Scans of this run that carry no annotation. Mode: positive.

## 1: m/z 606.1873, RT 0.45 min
113.0240(6), 126.0558(4), 126.0785(16), 128.0453(11), 131.0331(3), 141.0175(9), 159.0294(9), 172.0712(100), 173.0741(8), 217.1183(10), 348.1028(77), 349.1070(18), 350.1048(3)

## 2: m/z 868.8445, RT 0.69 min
167.0317(24), 179.0328(21), 186.0740(19), 197.0452(20), 204.0851(27), 217.1172(21), 274.0932(100), 275.0963(14), 292.1029(45), 555.2397(24), 573.2518(37), 603.2931(20), 789.3609(36), 790.3640(14)

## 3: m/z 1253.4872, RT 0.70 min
186.0757(23), 189.0875(14), 204.0870(100), 205.0894(11), 274.0905(56), 292.1013(58), 306.1645(31), 366.1386(22), 495.1789(42), 509.2435(24), 657.2388(14), 800.3385(18), 801.3463(12), 1253.4850(21)

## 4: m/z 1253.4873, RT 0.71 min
186.0764(26), 189.0884(18), 204.0860(100), 274.0914(59), 292.1021(43), 306.1647(36), 366.1362(14), 495.1815(48), 496.1822(14), 509.2429(22), 657.2328(16), 800.3387(22), 948.3273(14), 1253.4838(16)

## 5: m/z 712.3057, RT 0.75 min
138.0548(39), 167.0346(48), 186.0767(28), 197.0446(43), 204.0873(46), 215.0532(29), 274.0910(100), 275.0927(27), 292.1038(37), 348.1019(23), 476.2802(56), 477.2830(28), 679.3595(100), 680.3611(33)

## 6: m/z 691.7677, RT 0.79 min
138.0561(27), 144.0657(26), 151.0408(18), 167.0341(50), 172.0707(28), 186.0756(29), 197.0440(43), 204.0862(28), 219.1322(33), 274.0915(100), 292.1010(43), 300.1202(18), 348.1022(31), 435.2078(28)

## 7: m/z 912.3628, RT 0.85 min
126.0548(11), 167.0337(15), 186.0753(15), 197.0445(15), 204.0878(26), 217.1175(10), 256.0796(12), 274.0912(100), 292.1028(24), 624.2634(10), 642.2748(15), 660.2817(25), 876.3964(33), 877.3992(17)

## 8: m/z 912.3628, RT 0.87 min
167.0321(21), 186.0749(12), 204.0870(22), 256.0796(17), 274.0913(100), 275.0946(21), 292.1016(33), 293.1036(12), 603.2972(12), 642.2726(11), 660.2798(27), 661.2903(12), 876.3936(35), 877.4006(13)

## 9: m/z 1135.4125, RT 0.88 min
121.0274(9), 138.0546(21), 168.0649(32), 186.0770(17), 197.0443(13), 204.0868(86), 205.0890(9), 274.0920(100), 275.0941(9), 292.1017(45), 366.1391(75), 367.1412(13), 657.2365(29), 857.3093(10)

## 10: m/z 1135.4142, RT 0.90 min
138.0551(24), 168.0646(38), 186.0763(13), 197.0439(11), 204.0864(93), 256.0790(14), 274.0915(100), 275.0947(10), 292.1007(50), 366.1372(68), 367.1443(12), 528.1916(14), 657.2307(16), 658.2348(9)

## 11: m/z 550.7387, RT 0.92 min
120.0828(16), 121.0276(16), 167.0331(27), 179.0338(22), 182.0458(23), 196.0629(16), 197.0445(17), 212.1031(22), 215.1399(100), 216.1407(24), 230.1113(15), 232.0841(16), 274.0930(20), 426.2345(19)

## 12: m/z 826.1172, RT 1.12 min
146.0594(4), 159.0893(3), 188.0710(51), 189.0740(8), 204.0875(4), 205.0988(7), 206.0980(4), 274.0979(4), 540.0106(5), 621.8197(3), 622.0263(100), 623.0303(16)

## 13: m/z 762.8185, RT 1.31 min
126.0579(17), 167.0354(31), 179.0320(15), 188.0752(18), 197.0442(39), 204.0866(40), 215.0564(21), 256.0783(20), 274.0906(100), 292.1028(26), 366.1327(15), 389.2009(17), 577.3149(24), 578.3216(19)

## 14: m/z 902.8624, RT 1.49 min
126.0551(22), 127.0398(12), 138.0542(25), 145.0512(12), 163.0605(18), 168.0651(19), 203.1005(25), 204.0853(100), 273.1195(18), 366.1434(17), 386.2033(13), 588.3073(18), 791.3766(26), 792.3719(17)

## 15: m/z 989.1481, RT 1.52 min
106.0648(8), 151.0869(10), 174.0589(8), 175.0868(17), 189.0699(8), 191.0844(10), 209.0915(7), 261.1069(7), 279.1176(14), 307.1103(51), 308.1139(6), 324.1367(100), 325.1389(18), 368.1252(19)

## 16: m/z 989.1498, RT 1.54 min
106.0649(11), 151.0858(9), 160.0422(11), 174.0595(13), 175.0854(11), 189.0688(10), 191.0846(14), 209.0921(6), 279.1163(8), 307.1103(39), 308.1139(10), 324.1366(100), 325.1401(23), 368.1267(27)

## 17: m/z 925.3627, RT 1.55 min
174.0569(13), 175.0864(16), 186.0766(13), 189.0688(12), 204.0887(28), 274.0932(47), 292.1011(19), 307.1086(42), 324.1371(100), 325.1388(20), 368.1261(28), 369.1317(14), 495.1843(12), 534.2775(32)

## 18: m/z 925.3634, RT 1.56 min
174.0578(17), 175.0868(18), 204.0854(26), 274.0913(41), 279.1141(14), 292.1028(26), 307.1096(31), 324.1371(100), 325.1379(16), 368.1271(34), 495.1807(25), 534.2751(54), 535.2799(16), 657.2364(14)

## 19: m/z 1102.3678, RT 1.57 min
174.0589(5), 175.0861(9), 204.0883(11), 209.0920(6), 307.1086(15), 308.1115(6), 324.1366(100), 325.1413(23), 326.1365(7), 366.1395(9), 368.1245(65), 369.1284(8), 495.1882(6), 735.2580(5)

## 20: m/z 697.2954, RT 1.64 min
121.0280(18), 167.0332(29), 186.0765(16), 196.0621(15), 197.0443(31), 204.0873(25), 215.0554(12), 228.1351(13), 247.1099(13), 256.0808(15), 274.0919(100), 292.1013(23), 428.2503(17), 449.2080(14)

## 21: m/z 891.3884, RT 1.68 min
126.0528(29), 138.0537(38), 144.0643(19), 168.0661(34), 186.0768(67), 204.0855(100), 213.1216(26), 274.0927(28), 324.1350(39), 366.1418(37), 472.2400(63), 473.2452(22), 759.3838(27), 761.3872(20)

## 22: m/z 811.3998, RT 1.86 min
126.0549(35), 138.0548(14), 144.0651(17), 167.0338(24), 179.0343(12), 186.0758(45), 197.0436(23), 204.0868(57), 215.1389(25), 256.0812(12), 274.0912(100), 275.0956(13), 292.1017(26), 751.4327(25)

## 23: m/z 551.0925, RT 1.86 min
106.0651(100), 160.0427(60), 191.0810(53), 201.0656(29), 238.0523(17), 249.0687(25), 259.0705(33), 267.0805(20), 277.0628(24), 278.0480(25), 295.0746(25), 312.1006(66), 333.0891(86), 334.0906(20)

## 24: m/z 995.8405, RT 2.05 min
160.0410(79), 162.0403(14), 204.0856(14), 245.1096(12), 319.2399(14), 337.2523(28), 350.1153(18), 462.2649(100), 463.2703(40), 478.2604(16), 480.2718(48), 481.2833(29), 496.2663(13), 498.2843(45)

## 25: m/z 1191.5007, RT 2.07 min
337.2513(11), 462.2675(100), 463.2689(26), 464.2675(6), 480.2765(64), 481.2793(17), 498.2872(50), 499.2913(18), 516.2963(15), 1013.5770(11), 1014.5805(7), 1031.5853(11), 1032.5863(7), 1111.5424(9)

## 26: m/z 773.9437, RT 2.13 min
126.0215(46), 159.1154(10), 161.1322(7), 208.0644(6), 337.2510(28), 338.2548(6), 355.2632(21), 356.2649(9), 462.2663(55), 463.2697(16), 480.2762(100), 481.2799(22), 482.2788(10), 498.2835(11)

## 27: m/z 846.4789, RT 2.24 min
126.0206(7), 209.1309(6), 267.1709(13), 313.1792(5), 319.2379(7), 331.1932(6), 337.2523(32), 338.2548(7), 462.2662(100), 463.2693(29), 464.2725(14), 480.2754(35), 481.2820(12), 498.2856(12)

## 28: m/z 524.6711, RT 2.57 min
106.0648(39), 114.0373(32), 146.0607(7), 160.0427(100), 161.0437(6), 163.0875(7), 173.0711(12), 191.0820(9), 201.0657(21), 213.0664(15), 217.0637(10), 259.0697(24), 333.0902(40), 334.0929(7)

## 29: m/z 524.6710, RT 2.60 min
106.0646(36), 114.0367(35), 160.0429(100), 161.0453(6), 163.0866(10), 173.0708(18), 191.0821(12), 201.0661(24), 208.1062(9), 213.0644(14), 259.0705(27), 287.0856(11), 333.0897(39), 334.0938(8)

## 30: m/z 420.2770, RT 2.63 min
95.0878(5), 107.0835(6), 109.1026(6), 111.1180(6), 120.0112(8), 133.1033(6), 147.1141(5), 154.0626(12), 165.0925(6), 169.0884(5), 182.0572(8), 197.0815(100), 198.0833(10), 263.2384(6)

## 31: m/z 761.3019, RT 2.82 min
184.0731(87), 185.0765(6), 241.1338(12), 287.1373(4), 293.2121(4), 299.1379(100), 300.1404(24), 301.1498(3), 457.1579(3), 475.1700(78), 476.1730(24), 477.1778(5)

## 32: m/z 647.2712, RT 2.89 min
190.0849(7), 205.0971(9), 255.1143(17), 271.1086(8), 286.1312(7), 299.1378(100), 300.1425(24), 301.1189(10), 301.1471(6), 327.1317(15), 329.1472(6), 441.1639(15), 443.1793(18), 647.2696(28)

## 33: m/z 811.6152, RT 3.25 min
104.1064(29), 184.0733(84), 185.0755(6), 476.3094(10), 477.3159(4), 494.3235(100), 495.3260(33), 496.3298(4)

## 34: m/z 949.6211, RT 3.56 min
104.1070(14), 184.0740(35), 478.3286(7), 496.3391(100), 497.3422(24), 498.3442(4)

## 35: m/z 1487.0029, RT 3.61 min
104.1068(9), 184.0737(12), 478.3277(4), 496.3401(100), 497.3419(28), 498.3451(5), 599.4391(5), 991.6714(46), 992.6736(24), 993.6761(8)

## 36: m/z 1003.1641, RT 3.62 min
104.1070(34), 184.0732(32), 459.2480(20), 460.2490(7), 478.3316(6), 496.3380(100), 497.3426(28), 498.3494(6), 508.3396(3), 518.3197(65), 519.3233(15), 991.6692(8), 992.6675(7)

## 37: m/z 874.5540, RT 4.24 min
155.0085(6), 184.0743(10), 198.0513(7), 216.0616(6), 267.2702(5), 310.3115(7), 313.2739(4), 341.3034(100), 342.3058(21), 421.2740(6), 422.2741(4), 464.3095(12), 482.3210(46), 483.3258(9)

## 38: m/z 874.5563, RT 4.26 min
104.1048(6), 173.0180(7), 184.0703(8), 267.2642(10), 310.3111(21), 341.3041(100), 342.3079(33), 421.2688(10), 464.3116(17), 465.3142(10), 482.3215(36), 483.3249(7), 487.2689(8), 547.3566(7)

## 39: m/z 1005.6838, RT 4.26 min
104.1064(10), 184.0734(33), 506.3585(7), 524.3699(100), 525.3740(27), 526.3744(6)

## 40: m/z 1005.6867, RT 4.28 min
104.1067(15), 184.0733(28), 506.3581(6), 524.3698(100), 525.3726(30), 526.3736(6)

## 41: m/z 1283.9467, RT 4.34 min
104.1071(9), 184.0732(100), 185.0775(5), 487.2782(3), 524.3708(34), 525.3746(12), 546.3516(8), 547.3480(3), 756.5572(3), 760.5853(22), 761.5876(14), 762.5873(3), 1283.9487(12)

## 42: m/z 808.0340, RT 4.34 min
104.1075(11), 125.0001(4), 146.9832(5), 184.0737(100), 185.0757(9), 487.2793(16), 488.2861(5), 546.3520(14), 547.3570(5)

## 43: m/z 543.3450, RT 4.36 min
86.0982(5), 104.1069(30), 105.1115(3), 146.9814(28), 163.1104(5), 164.9915(4), 247.2058(8), 291.2286(5), 341.3030(28), 342.3035(8), 363.2731(3), 443.2487(6), 487.2776(100), 488.2769(7)

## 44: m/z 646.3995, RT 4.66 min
199.0209(14), 469.3643(100), 470.3676(39), 471.3714(6), 627.3929(4), 646.3987(5)

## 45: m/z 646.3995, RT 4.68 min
165.0901(5), 199.0211(12), 469.3647(100), 470.3682(33), 471.3692(4), 646.4017(5)

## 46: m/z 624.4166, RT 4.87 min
165.0913(34), 166.0931(3), 331.9533(3), 393.9692(5), 455.9880(5), 475.9918(5), 477.9885(7), 540.0053(18), 558.0175(6), 622.0286(100)

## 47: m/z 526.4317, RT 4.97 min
86.0920(7), 104.1041(13), 133.0849(29), 140.0719(7), 184.0731(100), 185.0789(22), 252.2730(7), 256.2596(8), 282.2706(8), 295.2012(7), 327.0709(9), 341.3065(8), 352.2879(10), 478.2354(7)

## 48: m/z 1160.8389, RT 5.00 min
146.9815(28), 164.9912(4), 184.0741(5), 577.5171(6), 578.5217(4), 599.4988(19), 600.5034(9), 723.4922(27), 724.4352(4), 724.4962(16), 779.5361(5), 782.5642(100), 783.5698(58), 784.5723(17)

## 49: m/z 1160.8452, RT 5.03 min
146.9819(29), 184.0768(12), 577.5140(12), 599.5023(19), 600.4963(8), 601.5179(8), 723.4951(35), 724.4986(17), 725.5018(8), 749.5069(11), 782.5631(100), 783.5674(32), 784.5684(15), 809.6004(8)

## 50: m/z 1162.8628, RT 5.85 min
146.9825(21), 184.0725(100), 185.0775(11), 577.5168(11), 599.4972(10), 621.4736(12), 723.4935(30), 724.4932(21), 728.5353(12), 760.5838(10), 782.4592(10), 782.5629(51), 783.5715(48), 806.5657(12)

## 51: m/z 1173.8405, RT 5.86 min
146.9822(69), 184.0733(100), 599.5032(32), 600.5015(14), 622.4885(20), 723.4927(25), 745.4937(14), 760.5870(16), 782.5667(73), 783.5687(37), 784.5748(26), 804.5544(37), 805.5560(21), 808.5800(25)

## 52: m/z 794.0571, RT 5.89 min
125.0001(7), 146.9825(40), 184.0732(100), 185.0769(17), 186.0774(7), 577.5212(5), 591.5447(6), 599.4934(8), 600.5063(6), 613.5142(7), 621.4836(11), 728.5115(7), 733.4764(5), 782.5679(6)

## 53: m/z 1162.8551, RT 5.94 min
146.9817(31), 164.9879(9), 184.0734(100), 578.5294(10), 723.4901(23), 746.4859(10), 760.5865(20), 761.6074(14), 782.5646(71), 783.5691(34), 804.5546(27), 806.5673(9), 808.5901(13), 809.5859(11)

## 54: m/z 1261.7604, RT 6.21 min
126.0563(9), 138.0546(7), 139.0628(3), 144.0637(6), 168.0665(6), 186.0763(50), 204.0866(71), 205.0889(14), 366.1385(100), 367.1433(20), 368.1405(4), 554.5129(4), 572.5226(8)

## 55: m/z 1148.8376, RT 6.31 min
146.9831(17), 184.0740(100), 571.4818(10), 723.4973(9), 728.5198(7), 754.5357(18), 755.5408(14), 756.5481(7), 760.5856(9), 782.5653(26), 783.5703(11), 804.5541(8), 805.5563(8), 809.5900(7)

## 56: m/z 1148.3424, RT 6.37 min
86.0984(12), 146.9824(32), 184.0731(100), 185.0764(10), 572.4694(12), 599.4969(9), 695.4709(13), 696.4556(9), 723.4940(15), 724.4948(9), 754.5322(26), 755.5389(14), 782.5685(33), 783.5715(19)

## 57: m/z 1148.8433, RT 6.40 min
146.9808(20), 184.0733(100), 185.0770(9), 571.4662(8), 599.5040(11), 695.4570(11), 723.4920(16), 754.5358(29), 755.5441(14), 756.5461(9), 760.5860(12), 782.5626(37), 783.5726(18), 804.5534(16)

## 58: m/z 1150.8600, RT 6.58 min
146.9819(12), 184.0736(100), 185.0766(8), 597.4761(9), 721.4753(6), 723.4991(7), 754.5316(12), 755.5409(7), 758.5621(7), 760.5858(14), 780.5563(10), 781.5510(9), 782.5677(15), 783.5674(14)

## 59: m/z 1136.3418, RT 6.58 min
146.9803(14), 184.0730(100), 185.0792(5), 695.4595(5), 732.5492(12), 754.5360(15), 755.5392(5), 756.5362(5), 758.5647(7), 760.5781(8), 780.5518(8), 781.5586(6), 782.5683(11), 783.5688(12)

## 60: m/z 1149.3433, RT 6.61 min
146.9819(19), 184.0734(100), 721.4781(6), 723.4894(8), 732.5547(7), 754.5312(8), 755.5351(5), 758.5646(10), 759.5744(5), 760.5778(7), 780.5515(21), 781.5541(8), 782.5662(18), 783.5781(10)

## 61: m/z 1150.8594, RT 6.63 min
146.9810(12), 184.0740(100), 185.0763(10), 597.4836(6), 721.4728(9), 723.4875(8), 754.5331(6), 758.5702(17), 759.5733(8), 760.5830(8), 780.5497(22), 781.5531(6), 782.5657(22), 783.5697(12)

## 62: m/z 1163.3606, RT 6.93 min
146.9803(21), 184.0737(100), 185.0767(12), 597.4871(10), 721.4800(15), 723.4963(14), 758.5804(12), 780.5510(37), 781.5574(20), 782.5656(14), 783.5671(10), 806.5621(11), 809.5943(7), 810.6038(7)

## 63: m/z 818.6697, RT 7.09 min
184.0742(100), 185.0769(15), 264.2769(8), 282.2816(20), 356.3559(8), 357.3672(7), 434.2459(6), 604.5896(8), 620.6050(9), 638.6064(27), 639.6121(8), 657.6223(8), 757.5007(7), 815.5754(10)

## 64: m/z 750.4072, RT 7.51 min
63.9287(5), 99.0812(5), 115.0731(6), 146.9794(6), 165.0895(7), 184.0728(100), 185.0746(11), 318.3051(8), 319.3084(6), 549.4869(7), 709.3798(84), 710.3861(42), 711.3807(44), 712.3892(17)

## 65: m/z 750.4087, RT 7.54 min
86.0921(6), 104.1109(8), 124.9956(7), 128.1072(6), 146.9813(12), 165.0895(16), 184.0726(87), 185.0783(17), 318.3055(7), 319.3020(13), 709.3810(100), 710.3796(46), 711.3809(50), 712.3865(19)

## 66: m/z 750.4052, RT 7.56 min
121.0992(6), 146.9839(9), 161.0943(6), 184.0722(100), 282.2798(9), 318.2999(7), 709.1570(7), 709.2548(7), 709.3802(87), 710.3820(47), 711.3193(7), 711.3759(48), 712.3793(12), 750.4122(9)

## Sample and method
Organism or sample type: Mus musculus
Mass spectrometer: impact
Study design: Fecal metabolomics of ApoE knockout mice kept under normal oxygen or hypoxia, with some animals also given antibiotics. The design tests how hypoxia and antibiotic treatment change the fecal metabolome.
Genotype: ApoE knockout
Material: feces
Title: ApoE-Knockout Mice Hypoxia Antibiotics
